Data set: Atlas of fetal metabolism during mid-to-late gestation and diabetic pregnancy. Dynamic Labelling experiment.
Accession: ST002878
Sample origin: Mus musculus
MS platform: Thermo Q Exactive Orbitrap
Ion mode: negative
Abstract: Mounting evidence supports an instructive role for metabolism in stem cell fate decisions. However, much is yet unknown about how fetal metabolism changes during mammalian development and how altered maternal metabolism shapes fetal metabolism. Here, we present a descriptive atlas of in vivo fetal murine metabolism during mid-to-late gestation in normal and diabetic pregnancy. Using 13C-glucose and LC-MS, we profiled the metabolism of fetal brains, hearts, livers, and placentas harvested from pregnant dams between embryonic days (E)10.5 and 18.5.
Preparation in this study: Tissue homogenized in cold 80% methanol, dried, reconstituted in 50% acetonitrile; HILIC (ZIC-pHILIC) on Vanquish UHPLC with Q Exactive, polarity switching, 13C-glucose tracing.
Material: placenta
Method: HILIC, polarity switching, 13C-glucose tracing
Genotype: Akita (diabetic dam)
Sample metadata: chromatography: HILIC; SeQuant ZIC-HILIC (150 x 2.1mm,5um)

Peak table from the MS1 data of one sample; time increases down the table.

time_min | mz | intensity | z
0.26 | 312.9132 | 6.8e4 | -
0.32 | 248.9722 | 6.8e3 | -
0.55 | 167.0523 | 1.7e4 | -
0.55 | 165.0907 | 6.0e3 | -
0.60 | 142.0858 | 6.1e3 | -
0.66 | 125.8989 | 9.0e3 | -
0.66 | 180.0651 | 6.2e3 | -
0.71 | 368.8346 | 8.8e3 | -
0.71 | 141.0655 | 5.9e3 | -
0.77 | 288.8867 | 1.6e4 | -
0.77 | 458.8244 | 1.6e4 | -
0.77 | 99.9557 | 1.0e4 | -
0.77 | 241.1798 | 6.2e3 | -
0.83 | 180.9248 | 4.6e4 | -
0.83 | 248.8940 | 2.8e4 | -
0.83 | 118.9502 | 1.7e4 | -
0.83 | 354.8577 | 1.3e4 | -
0.83 | 417.1783 | 1.2e4 | -
0.83 | 304.8547 | 7.6e3 | -
0.83 | 199.9529 | 7.1e3 | -
0.83 | 142.0495 | 5.8e3 | -
0.83 | 253.1434 | 5.2e3 | -
0.89 | 246.8969 | 8.8e4 | -
0.89 | 94.9236 | 1.8e4 | -
0.89 | 189.9252 | 1.7e4 | -
0.89 | 167.0523 | 1.7e4 | -
0.89 | 369.9682 | 1.5e4 | -
0.89 | 150.8881 | 1.0e4 | -
0.89 | 134.8932 | 1.0e4 | -
0.89 | 238.8837 | 9.8e3 | -
0.89 | 85.9578 | 7.8e3 | -
0.89 | 541.9035 | 5.9e3 | -
0.89 | 96.0553 | 5.7e3 | -
0.89 | 136.9414 | 5.3e3 | -
0.94 | 286.8895 | 5.1e4 | -
0.94 | 352.8606 | 4.0e4 | -
0.94 | 182.9220 | 1.6e4 | -
0.94 | 435.9398 | 1.2e4 | -
0.94 | 119.9455 | 1.1e4 | -
0.94 | 302.8633 | 9.9e3 | -
0.94 | 94.9823 | 8.1e3 | -
0.94 | 198.8909 | 7.7e3 | -
0.94 | 300.8757 | 7.3e3 | -
0.94 | 408.8265 | 6.9e3 | -
0.94 | 208.9333 | 6.9e3 | -
0.94 | 207.1014 | 6.3e3 | -
1.00 | 246.0562 | 4.2e4 | -
1.00 | 224.0117 | 2.8e4 | -
1.00 | 392.8534 | 2.6e4 | -
1.00 | 83.9608 | 1.9e4 | -
1.00 | 262.8710 | 1.2e4 | -
1.00 | 220.9174 | 1.1e4 | -
1.00 | 132.8664 | 8.7e3 | -
1.00 | 158.9428 | 6.9e3 | -
1.00 | 191.9222 | 6.4e3 | -
1.00 | 344.8476 | 6.2e3 | -
1.00 | 138.0294 | 6.0e3 | -
1.00 | 187.1326 | 5.7e3 | -
1.06 | 295.8896 | 2.6e4 | -
1.06 | 196.0638 | 2.2e4 | -
1.06 | 248.0531 | 1.7e4 | -
1.06 | 335.8822 | 1.3e4 | -
1.06 | 118.8982 | 1.1e4 | -
1.06 | 226.0087 | 9.7e3 | -
1.06 | 328.1667 | 7.6e3 | -
1.06 | 162.0295 | 5.8e3 | -
1.06 | 113.9248 | 5.7e3 | -
1.06 | 123.0073 | 5.7e3 | -
1.11 | 92.9266 | 2.6e4 | -
1.11 | 329.9759 | 1.4e4 | -
1.11 | 74.9605 | 1.2e4 | -
1.11 | 297.8867 | 1.1e4 | -
1.11 | 401.8537 | 1.1e4 | -
1.11 | 229.9178 | 9.4e3 | -
1.11 | 394.8496 | 8.6e3 | -
1.11 | 108.0204 | 7.9e3 | -
1.11 | 256.9120 | 6.3e3 | -
1.11 | 83.0488 | 5.1e3 | -
1.11 | 128.0703 | 5.1e3 | -
1.17 | 227.0556 | 1.8e4 | -
1.17 | 131.0349 | 1.3e4 | -
1.17 | 475.9319 | 9.0e3 | -
1.17 | 278.8939 | 7.4e3 | -
1.17 | 378.8525 | 6.8e3 | -
1.17 | 172.0607 | 6.8e3 | -
1.17 | 120.9473 | 6.5e3 | -
1.17 | 154.0495 | 5.8e3 | -
1.22 | 232.9235 | 2.6e4 | -
1.22 | 194.9385 | 9.3e3 | -
1.22 | 120.0440 | 6.3e3 | -
1.22 | 193.0857 | 5.7e3 | -
1.34 | 94.9823 | 9.1e3 | -
1.34 | 235.1328 | 6.6e3 | -
1.34 | 319.8980 | 6.0e3 | -
1.34 | 193.0492 | 5.8e3 | -
1.39 | 351.1912 | 7.5e3 | -
1.39 | 433.9477 | 6.7e3 | -
1.39 | 149.0230 | 6.6e3 | -
1.56 | 105.0443 | 5.5e4 | -
1.56 | 110.0345 | 3.9e4 | -
1.61 | 267.2319 | 1.5e5 | -
1.61 | 248.0790 | 1.5e5 | -
1.61 | 410.2201 | 1.3e5 | -
1.61 | 249.1483 | 8.6e4 | -
1.61 | 167.0525 | 3.7e4 | -
1.66 | 772.5252 | 1.9e5 | -
1.66 | 213.1481 | 1.8e5 | -
1.66 | 269.1387 | 1.6e5 | -
1.66 | 750.5415 | 1.6e5 | -
1.66 | 774.5398 | 1.4e5 | 1
1.66 | 342.2275 | 6.6e4 | -
1.66 | 207.1377 | 4.5e4 | -
1.71 | 890.5523 | 1.7e5 | 1
1.71 | 337.2126 | 9.1e4 | -
1.71 | 199.1325 | 7.5e4 | -
1.71 | 187.0963 | 6.2e4 | -
1.71 | 250.1438 | 4.3e4 | -
1.76 | 386.1807 | 1.8e5 | -
1.76 | 233.1533 | 1.7e5 | -
1.76 | 141.0906 | 1.3e5 | -
1.76 | 892.5662 | 1.2e5 | -
1.76 | 826.5578 | 1.2e5 | -
1.76 | 528.3068 | 1.1e5 | -
1.76 | 828.5719 | 1.0e5 | -
1.76 | 185.1169 | 8.3e4 | -
1.76 | 91.0287 | 8.0e4 | -
1.76 | 183.1012 | 5.8e4 | -
1.76 | 226.1073 | 5.7e4 | -
1.76 | 163.0610 | 5.1e4 | -
1.81 | 894.5832 | 1.8e5 | 1
1.81 | 323.2325 | 1.5e5 | -
1.81 | 184.1329 | 1.4e5 | -
1.81 | 306.2063 | 1.2e5 | -
1.81 | 139.1112 | 1.2e5 | -
1.81 | 198.1122 | 1.2e5 | -
1.81 | 140.0702 | 1.2e5 | -
1.81 | 182.1172 | 1.1e5 | -
1.81 | 169.0854 | 1.0e5 | -
1.81 | 221.1535 | 7.8e4 | -
1.81 | 173.1169 | 5.6e4 | -
1.85 | 616.4689 | 1.8e5 | 1
1.85 | 326.2323 | 1.7e5 | -
1.85 | 171.1012 | 1.7e5 | -
1.85 | 226.1802 | 1.5e5 | -
1.85 | 324.2164 | 1.4e5 | -
1.85 | 333.2066 | 1.2e5 | -
1.85 | 107.0487 | 1.1e5 | -
1.85 | 134.0345 | 7.4e4 | -
1.85 | 854.5881 | 5.0e4 | -
1.90 | 240.1230 | 1.7e5 | -
1.90 | 196.1329 | 1.5e5 | -
1.90 | 228.1594 | 1.4e5 | -
1.90 | 155.0699 | 1.2e5 | -
1.90 | 142.0859 | 7.9e4 | -
1.90 | 198.1486 | 7.4e4 | -
1.90 | 127.0749 | 6.9e4 | -
1.95 | 214.1437 | 1.6e5 | -
1.95 | 157.0855 | 1.2e5 | -
1.95 | 99.0437 | 1.2e5 | -
1.95 | 241.2162 | 1.1e5 | -
1.95 | 142.1222 | 1.0e5 | -
1.95 | 112.9840 | 8.8e4 | -
1.95 | 204.0865 | 7.7e4 | -
1.95 | 113.0593 | 7.5e4 | -
1.95 | 153.0906 | 5.1e4 | -
1.95 | 213.0761 | 4.1e4 | -
2.00 | 271.2270 | 1.8e5 | -
2.00 | 381.2028 | 1.2e5 | -
2.00 | 212.1278 | 1.1e5 | -
2.00 | 224.1280 | 1.1e5 | -
2.00 | 347.2216 | 9.6e4 | -
2.00 | 423.2735 | 7.7e4 | -
2.00 | 184.0966 | 6.6e4 | -
2.00 | 144.9739 | 4.6e4 | -
2.00 | 201.0757 | 3.9e4 | -
2.06 | 242.1386 | 1.7e5 | -
2.06 | 74.0233 | 1.3e5 | -
2.06 | 278.1140 | 1.2e5 | -
2.06 | 130.0859 | 9.4e4 | -
2.06 | 102.0627 | 8.5e4 | -
2.06 | 101.0230 | 7.8e4 | -
2.06 | 232.1179 | 6.9e4 | -
2.06 | 152.0702 | 6.8e4 | -
2.06 | 156.0652 | 6.1e4 | -
2.06 | 185.0805 | 5.9e4 | -
2.06 | 143.0335 | 4.6e4 | -
2.11 | 244.1292 | 1.2e5 | -
2.11 | 209.0896 | 6.5e4 | -
2.11 | 146.0267 | 6.2e4 | -
2.16 | 225.1597 | 1.9e5 | -
2.16 | 172.9565 | 1.7e5 | -
2.16 | 188.9380 | 1.6e5 | -
2.16 | 154.9459 | 1.2e5 | -
2.16 | 138.0546 | 6.5e4 | -
2.16 | 309.1116 | 5.7e4 | -
2.16 | 283.0815 | 5.0e4 | -
2.16 | 121.0505 | 4.2e4 | -
2.16 | 483.9453 | 3.0e4 | -
2.16 | 131.0351 | 2.7e4 | -
2.16 | 188.0704 | 2.2e4 | -
2.16 | 523.9376 | 1.9e4 | -
2.16 | 119.0237 | 1.4e4 | -
2.22 | 246.8970 | 6.6e4 | -
2.22 | 206.9487 | 6.5e4 | -
2.22 | 132.9220 | 5.1e4 | -
2.22 | 312.9133 | 4.6e4 | -
2.22 | 253.1296 | 4.6e4 | -
2.22 | 246.0563 | 4.4e4 | -
2.22 | 310.8766 | 3.7e4 | -
2.22 | 248.8942 | 2.4e4 | -
2.22 | 392.8534 | 2.1e4 | -
2.22 | 417.1782 | 2.1e4 | -
2.22 | 227.0557 | 1.9e4 | -
2.22 | 589.9092 | 1.7e4 | -
2.22 | 96.9868 | 1.7e4 | -
2.22 | 329.9761 | 1.3e4 | -
2.22 | 116.9194 | 1.3e4 | -
2.22 | 250.0356 | 9.9e3 | -
2.27 | 109.0281 | 5.9e4 | -
2.27 | 286.8895 | 3.9e4 | -
2.27 | 74.9894 | 2.4e4 | -
2.27 | 93.0163 | 2.4e4 | -
2.27 | 166.0473 | 2.1e4 | -
2.27 | 108.0199 | 1.3e4 | -
2.27 | 288.8867 | 1.2e4 | -
2.27 | 95.9843 | 1.1e4 | -
2.27 | 612.7947 | 1.0e4 | -
2.33 | 180.9248 | 3.1e4 | -
2.33 | 224.0118 | 1.9e4 | -
2.33 | 96.9834 | 1.5e4 | -
2.33 | 118.9503 | 1.3e4 | -
2.33 | 182.9220 | 1.3e4 | -
2.33 | 369.9682 | 1.2e4 | -
2.33 | 94.9237 | 1.1e4 | -
2.33 | 94.9821 | 1.1e4 | -
2.38 | 177.0213 | 4.0e4 | -
2.38 | 352.8607 | 2.8e4 | -
2.38 | 196.0640 | 2.2e4 | -
2.38 | 208.9334 | 1.9e4 | -
2.38 | 92.9266 | 1.8e4 | -
2.38 | 231.0764 | 1.1e4 | -
2.38 | 229.9340 | 9.2e3 | -
2.43 | 134.0457 | 1.6e5 | 1
2.43 | 202.0497 | 1.2e5 | -
2.43 | 123.9006 | 5.1e4 | -
2.43 | 152.9849 | 4.0e4 | -
2.43 | 132.8664 | 2.4e4 | -
2.43 | 125.8989 | 1.6e4 | -
2.43 | 295.8895 | 1.4e4 | -
2.43 | 134.8635 | 1.4e4 | -
2.43 | 189.9252 | 1.1e4 | -
2.43 | 181.0858 | 8.6e3 | -
2.49 | 114.9348 | 6.6e4 | -
2.49 | 116.9330 | 3.4e4 | -
2.49 | 130.9297 | 1.5e4 | -
2.49 | 163.1115 | 1.1e4 | -
2.49 | 148.0391 | 1.0e4 | -
2.54 | 277.0588 | 3.8e4 | -
2.54 | 169.0162 | 1.9e4 | -
2.54 | 145.0856 | 1.2e4 | -
2.54 | 276.9307 | 1.1e4 | -
2.54 | 305.2146 | 1.0e4 | -
2.60 | 269.1024 | 8.6e3 | -
2.65 | 241.0819 | 5.0e4 | -
2.65 | 133.9902 | 1.5e4 | -
2.65 | 198.0396 | 1.1e4 | -
2.65 | 263.0638 | 9.0e3 | -
2.65 | 461.1581 | 8.3e3 | -
2.71 | 184.9662 | 3.1e4 | -
2.71 | 227.9962 | 1.8e4 | -
2.71 | 177.0907 | 1.5e4 | -
2.71 | 359.8692 | 1.0e4 | -
2.77 | 125.0342 | 1.9e5 | -
2.77 | 260.9280 | 2.3e4 | -
2.77 | 166.0598 | 2.1e4 | -
2.77 | 136.9900 | 1.5e4 | -
2.77 | 94.9824 | 1.2e4 | -
2.77 | 291.9102 | 1.2e4 | -
2.77 | 121.0644 | 1.1e4 | -
2.77 | 331.2663 | 9.4e3 | -
2.82 | 132.0110 | 5.6e4 | -
2.82 | 151.0499 | 1.9e4 | -
2.82 | 199.0058 | 1.4e4 | -
2.82 | 328.1542 | 9.3e3 | -
2.88 | 179.0337 | 4.2e4 | -
2.88 | 252.0869 | 2.7e4 | -
2.88 | 208.0274 | 1.8e4 | -
2.88 | 136.0059 | 1.6e4 | -
2.88 | 163.0169 | 1.1e4 | -
2.88 | 253.9052 | 1.1e4 | -
2.88 | 218.1166 | 1.1e4 | -
2.88 | 94.9760 | 9.9e3 | -
2.88 | 388.8739 | 8.3e3 | -
2.93 | 155.0448 | 1.0e5 | -
2.93 | 180.0323 | 5.3e4 | -
2.93 | 144.0288 | 2.5e4 | -
2.93 | 211.0147 | 2.3e4 | -
2.93 | 290.0282 | 2.2e4 | -
2.93 | 215.0660 | 2.0e4 | -
2.93 | 173.9560 | 1.9e4 | -
2.93 | 235.0747 | 1.5e4 | -
2.93 | 139.0498 | 1.3e4 | -
2.93 | 225.0873 | 1.3e4 | -
2.93 | 348.8812 | 1.3e4 | -
2.93 | 195.0320 | 1.2e4 | -
2.93 | 171.0761 | 1.2e4 | -
2.93 | 205.0640 | 1.2e4 | -
2.93 | 281.0883 | 1.2e4 | -
2.93 | 115.0499 | 1.0e4 | -
2.93 | 311.0592 | 9.8e3 | -
2.93 | 473.9939 | 8.8e3 | -
2.93 | 244.1543 | 8.4e3 | -
2.99 | 130.0495 | 1.7e5 | 1
2.99 | 189.0326 | 1.7e5 | 1
2.99 | 190.0708 | 7.6e4 | -
2.99 | 173.0918 | 4.9e4 | -
2.99 | 309.1116 | 3.2e4 | -
2.99 | 325.1063 | 2.7e4 | -
2.99 | 216.0868 | 2.5e4 | -
2.99 | 218.1132 | 2.1e4 | -
2.99 | 218.1120 | 1.8e4 | -
2.99 | 111.0549 | 1.8e4 | -
2.99 | 302.0587 | 1.6e4 | -
2.99 | 248.0791 | 1.4e4 | -
2.99 | 322.0762 | 1.1e4 | -
2.99 | 200.0919 | 9.0e3 | -
2.99 | 466.9667 | 8.5e3 | -
3.04 | 240.0842 | 1.1e5 | -
3.04 | 88.0390 | 9.9e4 | -
3.04 | 262.0663 | 3.8e4 | -
3.04 | 180.0402 | 2.9e4 | -
3.04 | 368.0300 | 1.7e4 | -
3.04 | 284.0877 | 1.3e4 | -
3.04 | 408.0225 | 1.1e4 | -
3.10 | 231.0433 | 4.4e4 | -
3.10 | 184.0601 | 3.2e4 | -
3.10 | 190.0167 | 1.9e4 | -
3.10 | 166.0095 | 1.3e4 | -
3.10 | 289.0408 | 1.2e4 | -
3.10 | 150.0215 | 1.2e4 | -
3.10 | 207.0375 | 8.4e3 | -
3.10 | 153.0543 | 8.0e3 | -
3.15 | 110.9743 | 1.6e5 | -
3.15 | 117.0178 | 1.4e5 | -
3.15 | 189.0027 | 7.4e4 | -
3.15 | 129.0178 | 6.1e4 | -
3.15 | 187.9985 | 4.9e4 | -
3.15 | 255.0877 | 3.5e4 | -
3.15 | 194.0962 | 2.8e4 | -
3.15 | 249.0482 | 2.2e4 | -
3.15 | 161.0076 | 1.9e4 | -
3.15 | 243.0799 | 1.8e4 | -
3.15 | 197.0554 | 1.7e4 | -
3.15 | 276.1014 | 1.4e4 | -
3.15 | 310.1145 | 1.4e4 | -
3.15 | 167.0160 | 1.2e4 | -
3.15 | 94.0284 | 1.1e4 | -
3.15 | 153.0656 | 1.1e4 | -
3.15 | 284.9570 | 9.6e3 | -
3.20 | 238.0861 | 9.6e4 | 1
3.20 | 185.0554 | 6.1e4 | -
3.20 | 263.0431 | 5.1e4 | -
3.20 | 219.9386 | 1.5e4 | -
3.20 | 108.0440 | 1.3e4 | -
3.20 | 182.9873 | 1.2e4 | -
3.20 | 278.0787 | 1.1e4 | -
3.26 | 203.1025 | 7.1e4 | -
3.26 | 163.0386 | 5.8e4 | -
3.26 | 286.9242 | 2.7e4 | -
3.26 | 203.0313 | 2.0e4 | -
3.26 | 239.0586 | 1.3e4 | -
3.26 | 171.0260 | 9.4e3 | -
3.31 | 178.0165 | 1.1e5 | -
3.31 | 151.0110 | 5.4e4 | -
3.31 | 171.9590 | 5.3e4 | -
3.31 | 149.0454 | 5.0e4 | -
3.31 | 251.0775 | 4.8e4 | -
3.31 | 172.9927 | 3.0e4 | -
3.31 | 180.9594 | 1.6e4 | -
3.37 | 200.0598 | 6.3e4 | -
3.37 | 258.0766 | 3.4e4 | -
3.37 | 279.0671 | 3.0e4 | -
3.37 | 269.0656 | 2.8e4 | -
3.37 | 298.9124 | 2.1e4 | -
3.37 | 249.0761 | 1.8e4 | -
3.37 | 234.0970 | 1.4e4 | -
3.42 | 327.0837 | 4.9e4 | -
3.42 | 213.0631 | 4.3e4 | -
3.42 | 269.9780 | 4.2e4 | -
3.42 | 262.0856 | 4.0e4 | -
3.42 | 326.1866 | 2.9e4 | -
3.42 | 257.0767 | 2.3e4 | -
3.42 | 185.1106 | 2.3e4 | -
3.42 | 221.0806 | 1.9e4 | -
3.42 | 197.9566 | 1.8e4 | -
3.48 | 160.0600 | 1.6e5 | -
3.48 | 222.0290 | 6.7e4 | -
3.48 | 201.0367 | 5.8e4 | -
3.48 | 288.9849 | 5.6e4 | -
3.48 | 204.9120 | 5.3e4 | -
